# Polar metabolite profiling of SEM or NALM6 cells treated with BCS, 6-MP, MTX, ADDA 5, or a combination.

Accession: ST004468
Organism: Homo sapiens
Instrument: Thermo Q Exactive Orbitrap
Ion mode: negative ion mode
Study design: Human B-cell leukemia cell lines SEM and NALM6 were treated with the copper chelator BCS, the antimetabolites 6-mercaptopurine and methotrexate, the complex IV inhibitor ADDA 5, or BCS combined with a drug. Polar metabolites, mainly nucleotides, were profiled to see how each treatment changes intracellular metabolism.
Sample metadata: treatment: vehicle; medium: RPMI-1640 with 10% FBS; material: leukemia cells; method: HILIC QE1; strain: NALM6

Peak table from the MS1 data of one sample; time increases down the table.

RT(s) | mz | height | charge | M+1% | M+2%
137 | 338.100 | 1.0e6 | - | - | -
137 | 82.030 | 9.5e5 | - | - | -
137 | 86.025 | 9.2e5 | - | - | -
137 | 267.099 | 8.7e5 | - | - | -
137 | 204.078 | 8.6e5 | - | - | -
137 | 398.004 | 8.5e5 | - | - | -
137 | 235.492 | 8.5e5 | - | - | -
137 | 170.986 | 8.4e5 | - | - | -
137 | 167.017 | 7.9e5 | - | - | -
137 | 179.046 | 7.7e5 | - | - | -
137 | 103.030 | 7.3e5 | - | - | -
137 | 323.089 | 7.2e5 | - | - | -
137 | 429.023 | 7.1e5 | - | - | -
137 | 111.020 | 7.1e5 | - | - | -
137 | 661.057 | 6.9e5 | 1 | 16 | -
137 | 183.103 | 6.9e5 | - | - | -
137 | 267.063 | 6.8e5 | - | - | -
137 | 187.098 | 6.7e5 | - | - | -
137 | 271.980 | 6.5e5 | - | - | -
137 | 421.018 | 6.5e5 | - | - | -
137 | 91.030 | 6.3e5 | - | - | -
137 | 324.019 | 6.3e5 | - | - | -
137 | 330.002 | 6.2e5 | - | - | -
137 | 85.030 | 6.1e5 | - | - | -
137 | 125.036 | 5.8e5 | - | - | -
137 | 243.160 | 5.5e5 | - | - | -
137 | 505.122 | 5.5e5 | - | - | -
137 | 185.082 | 5.3e5 | - | - | -
137 | 207.078 | 5.3e5 | - | - | -
137 | 435.063 | 5.1e5 | - | - | -
137 | 577.017 | 5.1e5 | - | - | -
137 | 515.035 | 5.1e5 | - | - | -
137 | 180.031 | 5.0e5 | - | - | -
137 | 258.171 | 4.9e5 | - | - | -
137 | 96.009 | 4.6e5 | - | - | -
137 | 394.993 | 4.5e5 | - | - | -
137 | 233.972 | 4.5e5 | - | - | -
137 | 385.033 | 4.3e5 | - | - | -
137 | 281.176 | 4.2e5 | - | - | -
137 | 722.514 | 4.1e5 | - | - | -
137 | 550.115 | 3.9e5 | - | - | -
142 | 115.004 | 1.2e6 | - | - | -
144 | 226.018 | 6.2e6 | 1 | 10 | -
144 | 560.993 | 6.0e6 | 1 | 25 | 3
144 | 379.007 | 5.7e6 | 1 | 12 | 59
144 | 257.982 | 5.6e6 | 1 | 13 | 15
144 | 258.008 | 4.9e6 | - | - | -
144 | 279.993 | 4.4e6 | 1 | 11 | 7
144 | 306.986 | 3.7e6 | 1 | 14 | 11
144 | 422.997 | 3.4e6 | 1 | 16 | 36
144 | 302.061 | 3.3e6 | 1 | 10 | -
144 | 346.051 | 2.8e6 | - | - | -
144 | 253.047 | 2.8e6 | 1 | 19 | -
144 | 210.041 | 2.3e6 | - | - | -
144 | 561.149 | 2.3e6 | 1 | 31 | -
144 | 490.882 | 2.1e6 | - | - | -
144 | 242.013 | 1.9e6 | - | - | -
144 | 259.034 | 1.9e6 | - | - | -
144 | 245.972 | 1.4e6 | - | - | -
144 | 491.106 | 1.4e6 | 1 | 31 | -
144 | 229.023 | 1.2e6 | - | - | -
144 | 260.050 | 1.2e6 | - | - | -
144 | 268.073 | 1.1e6 | 1 | 21 | -
144 | 373.992 | 1.1e6 | 1 | 22 | -
144 | 480.976 | 9.7e5 | 1 | 23 | 59
144 | 547.954 | 9.4e5 | - | - | -
144 | 222.000 | 8.3e5 | - | - | -
144 | 438.992 | 8.1e5 | - | - | -
144 | 222.982 | 7.9e5 | - | - | -
144 | 350.976 | 7.2e5 | - | - | -
144 | 330.002 | 7.0e5 | - | - | -
144 | 272.062 | 6.8e5 | - | - | -
144 | 534.047 | 6.6e5 | 1 | 11 | -
144 | 326.975 | 6.5e5 | - | - | -
144 | 362.046 | 6.5e5 | - | - | -
144 | 382.996 | 5.9e5 | - | - | -
144 | 645.062 | 5.9e5 | - | - | -
144 | 661.057 | 5.8e5 | - | - | -
144 | 333.092 | 5.4e5 | - | - | -
144 | 340.068 | 4.7e5 | - | - | -
144 | 233.057 | 4.6e5 | - | - | -
144 | 225.034 | 4.5e5 | - | - | -
144 | 426.938 | 4.0e5 | - | - | -
144 | 267.099 | 4.0e5 | - | - | -
144 | 254.013 | 4.0e5 | - | - | -
144 | 347.035 | 3.9e5 | - | - | -
144 | 351.004 | 3.9e5 | - | - | -
147 | 236.003 | 6.0e6 | - | - | -
152 | 199.976 | 6.2e6 | - | - | -
152 | 278.013 | 4.1e6 | 1 | 12 | 8
152 | 138.002 | 3.9e6 | - | - | -
152 | 126.996 | 2.5e6 | - | - | -
152 | 324.019 | 2.5e6 | - | - | -
152 | 366.057 | 2.4e6 | - | - | -
152 | 413.954 | 2.3e6 | - | - | -
152 | 135.062 | 2.3e6 | - | - | -
152 | 150.044 | 2.2e6 | - | - | -
152 | 150.039 | 2.0e6 | - | - | -
152 | 201.973 | 1.9e6 | - | - | -
152 | 197.013 | 1.9e6 | - | - | -
152 | 168.013 | 1.9e6 | - | - | -
152 | 167.046 | 1.9e6 | - | - | -
152 | 134.049 | 1.8e6 | - | - | -
152 | 143.980 | 1.7e6 | - | - | -
152 | 662.982 | 1.6e6 | 1 | 22 | -
152 | 380.056 | 1.5e6 | - | - | -
152 | 176.035 | 1.5e6 | - | - | -
152 | 177.031 | 1.3e6 | - | - | -
152 | 245.972 | 1.3e6 | - | - | -
152 | 175.025 | 1.2e6 | - | - | -
152 | 193.026 | 1.1e6 | - | - | -
152 | 290.061 | 1.1e6 | - | - | -
152 | 165.031 | 1.1e6 | - | - | -
152 | 242.177 | 9.8e5 | - | - | -
152 | 128.993 | 9.0e5 | - | - | -
152 | 461.042 | 8.8e5 | 1 | 5 | -
152 | 137.063 | 8.7e5 | - | - | -
152 | 119.025 | 8.3e5 | - | - | -
152 | 193.016 | 8.2e5 | - | - | -
152 | 322.003 | 7.9e5 | - | - | -
152 | 219.078 | 7.2e5 | - | - | -
152 | 169.008 | 7.1e5 | - | - | -
152 | 152.055 | 7.0e5 | - | - | -
152 | 183.013 | 6.7e5 | - | - | -
152 | 137.061 | 6.7e5 | - | - | -
152 | 263.068 | 6.3e5 | - | - | -
152 | 339.084 | 6.2e5 | - | - | -
152 | 166.054 | 6.1e5 | - | - | -
152 | 153.031 | 5.8e5 | - | - | -
152 | 515.035 | 5.7e5 | - | - | -
152 | 763.563 | 5.4e5 | - | - | -
152 | 106.041 | 5.4e5 | - | - | -
152 | 82.030 | 5.2e5 | - | - | -
152 | 353.100 | 5.1e5 | - | - | -
152 | 503.983 | 5.0e5 | 1 | 6 | -
152 | 386.085 | 4.9e5 | - | - | -
152 | 212.002 | 4.9e5 | - | - | -
152 | 125.036 | 4.8e5 | - | - | -
152 | 259.055 | 4.4e5 | - | - | -
152 | 602.121 | 4.4e5 | - | - | -
152 | 213.024 | 4.4e5 | - | - | -
152 | 293.078 | 4.3e5 | - | - | -
152 | 285.995 | 4.3e5 | - | - | -
152 | 247.073 | 4.3e5 | - | - | -
152 | 112.004 | 4.1e5 | - | - | -
152 | 342.988 | 4.0e5 | - | - | -
152 | 114.020 | 3.8e5 | - | - | -
153 | 190.055 | 2.6e6 | - | - | -
153 | 89.025 | 9.4e5 | - | - | -
153 | 101.061 | 7.9e5 | - | - | -
153 | 140.035 | 7.5e5 | - | - | -
153 | 792.541 | 7.4e5 | - | - | -
153 | 139.052 | 7.3e5 | - | - | -
153 | 76.970 | 6.4e5 | - | - | -
153 | 137.025 | 4.6e5 | - | - | -
153 | 380.974 | 4.3e5 | - | - | -
153 | 842.557 | 3.9e5 | - | - | -
155 | 290.991 | 7.1e6 | 1 | 9 | 9
155 | 272.050 | 6.3e6 | 1 | 14 | -
155 | 183.995 | 5.7e6 | - | - | -
155 | 620.041 | 4.2e6 | 1 | 26 | 9
155 | 545.045 | 3.9e6 | 1 | 28 | 10
155 | 147.057 | 3.8e6 | - | - | -
155 | 410.961 | 3.6e6 | 1 | 12 | -
155 | 490.882 | 3.4e6 | - | - | -
155 | 306.019 | 3.3e6 | 1 | 10 | -
155 | 306.986 | 2.9e6 | - | - | -
155 | 407.002 | 2.6e6 | 1 | 18 | -
155 | 426.955 | 2.6e6 | 1 | 14 | -
155 | 522.083 | 2.5e6 | 1 | 25 | -
155 | 255.233 | 2.5e6 | - | - | -
155 | 245.972 | 2.4e6 | - | - | -
155 | 338.100 | 2.2e6 | - | - | -
155 | 222.982 | 1.7e6 | - | - | -
155 | 591.159 | 1.6e6 | - | - | -
155 | 605.972 | 1.4e6 | 1 | 23 | 19
155 | 468.018 | 1.2e6 | - | - | -
155 | 284.024 | 1.2e6 | - | - | -
155 | 150.002 | 1.0e6 | - | - | -
155 | 198.004 | 9.6e5 | - | - | -
155 | 229.959 | 9.2e5 | - | - | -
155 | 350.009 | 8.8e5 | - | - | -
155 | 232.988 | 8.8e5 | - | - | -
155 | 378.041 | 8.7e5 | 1 | 29 | -
155 | 233.972 | 7.8e5 | - | - | -
155 | 398.970 | 7.7e5 | - | - | -
155 | 444.977 | 7.7e5 | - | - | -
155 | 323.089 | 7.4e5 | - | - | -
155 | 179.996 | 7.2e5 | - | - | -
155 | 403.964 | 6.4e5 | - | - | -
155 | 492.877 | 6.3e5 | - | - | -
155 | 235.073 | 6.2e5 | - | - | -
155 | 292.040 | 6.1e5 | - | - | -
155 | 316.040 | 5.7e5 | - | - | -
155 | 429.920 | 5.6e5 | - | - | -
155 | 225.052 | 5.3e5 | - | - | -
155 | 552.095 | 5.3e5 | - | - | -
155 | 261.967 | 5.1e5 | - | - | -
155 | 400.967 | 5.1e5 | - | - | -
155 | 233.057 | 4.9e5 | - | - | -
155 | 548.063 | 4.8e5 | - | - | -
155 | 389.987 | 4.6e5 | - | - | -
155 | 390.058 | 4.5e5 | - | - | -
155 | 236.068 | 4.4e5 | - | - | -
155 | 588.069 | 4.4e5 | - | - | -
155 | 336.085 | 4.3e5 | - | - | -
155 | 416.096 | 4.2e5 | - | - | -
155 | 96.009 | 4.2e5 | - | - | -
155 | 283.010 | 4.0e5 | - | - | -
155 | 476.078 | 4.0e5 | - | - | -
155 | 386.043 | 4.0e5 | - | - | -
155 | 229.977 | 3.9e5 | - | - | -
158 | 164.059 | 1.0e6 | - | - | -
160 | 184.983 | 1.7e6 | - | - | -
160 | 222.982 | 6.7e5 | - | - | -
160 | 210.023 | 5.8e5 | - | - | -
160 | 216.993 | 5.4e5 | - | - | -
160 | 139.051 | 5.3e5 | - | - | -
160 | 119.062 | 5.1e5 | - | - | -
160 | 151.010 | 4.6e5 | - | - | -
160 | 219.078 | 4.1e5 | - | - | -
161 | 135.030 | 2.3e6 | - | - | -
161 | 138.002 | 1.6e6 | - | - | -
161 | 126.012 | 1.6e6 | - | - | -
161 | 204.078 | 6.8e5 | - | - | -
161 | 692.993 | 5.4e5 | 1 | 42 | 30
161 | 129.031 | 4.9e5 | - | - | -
161 | 350.046 | 4.4e5 | 1 | 7 | -
161 | 96.970 | 4.3e5 | - | - | -
161 | 215.956 | 3.9e5 | - | - | -
163 | 226.018 | 5.9e6 | 1 | 11 | 5
163 | 121.030 | 4.5e6 | - | - | -
163 | 422.997 | 2.8e6 | 1 | 11 | -
163 | 379.007 | 2.8e6 | 1 | 19 | -
163 | 310.003 | 2.5e6 | - | - | -
163 | 257.982 | 2.3e6 | 1 | 18 | 14
163 | 91.022 | 1.8e6 | - | - | -
163 | 820.573 | 1.5e6 | 1 | 47 | -
163 | 261.937 | 1.2e6 | - | - | -
163 | 766.542 | 9.5e5 | 1 | 71 | -
163 | 792.541 | 8.3e5 | - | - | -
163 | 250.018 | 7.2e5 | - | - | -
163 | 266.013 | 6.5e5 | - | - | -
163 | 242.013 | 6.3e5 | - | - | -
163 | 235.018 | 5.5e5 | - | - | -
163 | 818.557 | 5.5e5 | - | - | -
163 | 400.969 | 4.9e5 | - | - | -
163 | 186.114 | 4.8e5 | - | - | -
163 | 337.981 | 4.4e5 | - | - | -
163 | 197.977 | 4.2e5 | - | - | -
163 | 128.009 | 4.1e5 | - | - | -
163 | 319.970 | 4.0e5 | - | - | -
163 | 295.040 | 3.9e5 | 1 | 8 | -
163 | 722.514 | 3.9e5 | - | - | -
168 | 398.951 | 4.7e6 | - | - | -
168 | 126.968 | 3.0e6 | - | - | -
168 | 245.972 | 2.7e6 | - | - | -
168 | 222.982 | 1.5e6 | - | - | -
168 | 400.947 | 5.8e5 | - | - | -
168 | 197.998 | 4.8e5 | - | - | -
168 | 226.036 | 4.3e5 | - | - | -
169 | 148.994 | 3.2e6 | - | - | -
169 | 181.062 | 2.0e6 | - | - | -
169 | 219.041 | 7.9e5 | - | - | -
169 | 165.020 | 4.0e5 | - | - | -
171 | 245.972 | 7.2e6 | 1 | 4 | -
171 | 138.986 | 7.0e6 | - | - | -
171 | 442.933 | 5.9e6 | 1 | 24 | 14
171 | 490.882 | 5.5e6 | 1 | 15 | 18
171 | 259.985 | 5.5e6 | - | - | -
171 | 378.989 | 4.7e6 | - | - | -
171 | 114.968 | 4.0e6 | - | - | -
171 | 381.970 | 4.0e6 | - | - | -
171 | 322.981 | 3.8e6 | 1 | 21 | 8
171 | 545.046 | 3.6e6 | - | - | -
171 | 339.962 | 3.4e6 | - | - | -
171 | 392.987 | 3.4e6 | - | - | -
171 | 339.030 | 3.1e6 | 1 | 20 | -
171 | 410.961 | 2.8e6 | - | - | -
171 | 255.233 | 2.7e6 | 1 | 18 | -
171 | 340.953 | 2.6e6 | - | - | -
171 | 353.050 | 2.4e6 | - | - | -
171 | 80.965 | 2.4e6 | - | - | -
171 | 233.972 | 2.0e6 | - | - | -
171 | 83.014 | 2.0e6 | - | - | -
171 | 352.991 | 1.8e6 | - | - | -
171 | 468.018 | 1.7e6 | 1 | 24 | -
171 | 426.907 | 1.7e6 | - | - | -
171 | 209.057 | 1.7e6 | - | - | -
171 | 430.928 | 1.5e6 | - | - | -
171 | 261.967 | 1.5e6 | - | - | -
171 | 266.013 | 1.4e6 | - | - | -
171 | 181.014 | 1.4e6 | - | - | -
171 | 379.007 | 1.4e6 | - | - | -
171 | 222.982 | 1.3e6 | - | - | -
171 | 183.984 | 1.3e6 | - | - | -
171 | 426.914 | 1.2e6 | - | - | -
171 | 134.047 | 1.2e6 | - | - | -
171 | 179.046 | 1.2e6 | - | - | -
171 | 212.057 | 1.2e6 | - | - | -
171 | 293.176 | 1.1e6 | 1 | 21 | -
171 | 462.900 | 1.1e6 | - | - | -
171 | 449.013 | 1.1e6 | - | - | -
171 | 201.982 | 1.1e6 | - | - | -
171 | 199.961 | 9.9e5 | - | - | -
171 | 242.177 | 9.2e5 | - | - | -
171 | 106.041 | 9.0e5 | - | - | -
171 | 99.009 | 8.8e5 | - | - | -
171 | 229.977 | 8.4e5 | - | - | -
171 | 354.029 | 8.3e5 | - | - | -
171 | 144.030 | 8.1e5 | - | - | -
171 | 278.013 | 7.4e5 | - | - | -
171 | 533.993 | 7.0e5 | - | - | -
171 | 309.019 | 7.0e5 | - | - | -
171 | 163.077 | 6.9e5 | - | - | -
171 | 274.003 | 6.9e5 | - | - | -
171 | 152.035 | 6.9e5 | - | - | -
171 | 191.046 | 6.8e5 | - | - | -
171 | 172.958 | 6.8e5 | - | - | -
171 | 182.046 | 6.5e5 | - | - | -
171 | 392.009 | 6.4e5 | - | - | -
171 | 176.039 | 6.4e5 | - | - | -
171 | 303.975 | 6.4e5 | - | - | -
171 | 384.964 | 6.3e5 | - | - | -
171 | 235.019 | 5.9e5 | - | - | -
171 | 199.025 | 5.6e5 | - | - | -
171 | 316.040 | 5.3e5 | - | - | -
171 | 139.994 | 5.2e5 | - | - | -
171 | 441.079 | 5.1e5 | - | - | -
171 | 236.003 | 5.0e5 | - | - | -
171 | 302.061 | 5.0e5 | - | - | -
171 | 409.976 | 4.6e5 | - | - | -
171 | 113.036 | 4.6e5 | - | - | -
171 | 265.029 | 4.3e5 | - | - | -
171 | 91.727 | 4.3e5 | - | - | -
171 | 396.034 | 4.2e5 | - | - | -
171 | 295.040 | 4.1e5 | - | - | -
171 | 167.017 | 4.1e5 | - | - | -
171 | 113.024 | 4.1e5 | - | - | -
171 | 410.065 | 3.9e5 | - | - | -
171 | 237.125 | 3.8e5 | - | - | -
173 | 136.004 | 5.8e6 | - | - | -
173 | 197.996 | 7.8e5 | - | - | -
173 | 81.046 | 5.6e5 | - | - | -
174 | 124.994 | 4.6e6 | - | - | -
174 | 153.992 | 1.1e6 | - | - | -
174 | 244.946 | 7.2e5 | - | - | -
174 | 169.008 | 5.0e5 | - | - | -
174 | 301.996 | 4.3e5 | - | - | -
176 | 111.009 | 1.9e6 | - | - | -
176 | 197.977 | 1.2e6 | - | - | -
176 | 846.588 | 8.6e5 | 1 | 39 | -
176 | 117.019 | 8.4e5 | - | - | -
176 | 101.025 | 7.4e5 | - | - | -
176 | 98.025 | 7.2e5 | - | - | -
176 | 175.051 | 6.1e5 | - | - | -
176 | 767.545 | 4.6e5 | - | - | -
177 | 442.933 | 3.9e6 | - | - | -
177 | 380.056 | 1.5e6 | 1 | 28 | -
177 | 283.265 | 1.3e6 | - | - | -
177 | 106.996 | 6.2e6 | - | - | -
177 | 128.035 | 4.3e6 | - | - | -
177 | 154.015 | 3.1e6 | - | - | -
177 | 461.909 | 2.7e6 | - | - | -
177 | 170.010 | 2.7e6 | - | - | -
177 | 233.972 | 2.5e6 | - | - | -
177 | 392.987 | 2.1e6 | - | - | -
177 | 426.962 | 1.8e6 | - | - | -
177 | 201.982 | 1.7e6 | - | - | -
177 | 193.062 | 1.6e6 | - | - | -
177 | 237.052 | 1.5e6 | - | - | -
177 | 246.975 | 1.2e6 | - | - | -
177 | 368.975 | 1.2e6 | - | - | -
177 | 448.920 | 1.2e6 | - | - | -
177 | 426.977 | 1.1e6 | - | - | -
177 | 161.036 | 1.1e6 | - | - | -
177 | 110.025 | 9.8e5 | - | - | -
177 | 177.997 | 9.3e5 | - | - | -
177 | 127.004 | 9.3e5 | - | - | -
177 | 166.015 | 8.8e5 | - | - | -
177 | 430.940 | 8.5e5 | - | - | -
177 | 886.854 | 8.0e5 | - | - | -
177 | 136.994 | 8.0e5 | - | - | -
177 | 436.003 | 7.4e5 | - | - | -
177 | 126.020 | 6.5e5 | - | - | -
177 | 145.014 | 6.4e5 | - | - | -
177 | 492.878 | 5.8e5 | - | - | -
177 | 354.053 | 5.7e5 | - | - | -
177 | 323.983 | 5.7e5 | - | - | -
177 | 181.026 | 5.5e5 | - | - | -
177 | 99.020 | 5.4e5 | - | - | -
177 | 166.054 | 5.4e5 | - | - | -
177 | 366.000 | 4.8e5 | - | - | -
177 | 444.929 | 3.9e5 | - | - | -
179 | 152.971 | 7.1e6 | - | - | -
179 | 163.051 | 1.8e6 | - | - | -
179 | 135.971 | 1.2e6 | - | - | -
179 | 96.960 | 1.1e6 | - | - | -
179 | 106.736 | 8.0e5 | - | - | -
179 | 183.971 | 5.5e5 | - | - | -
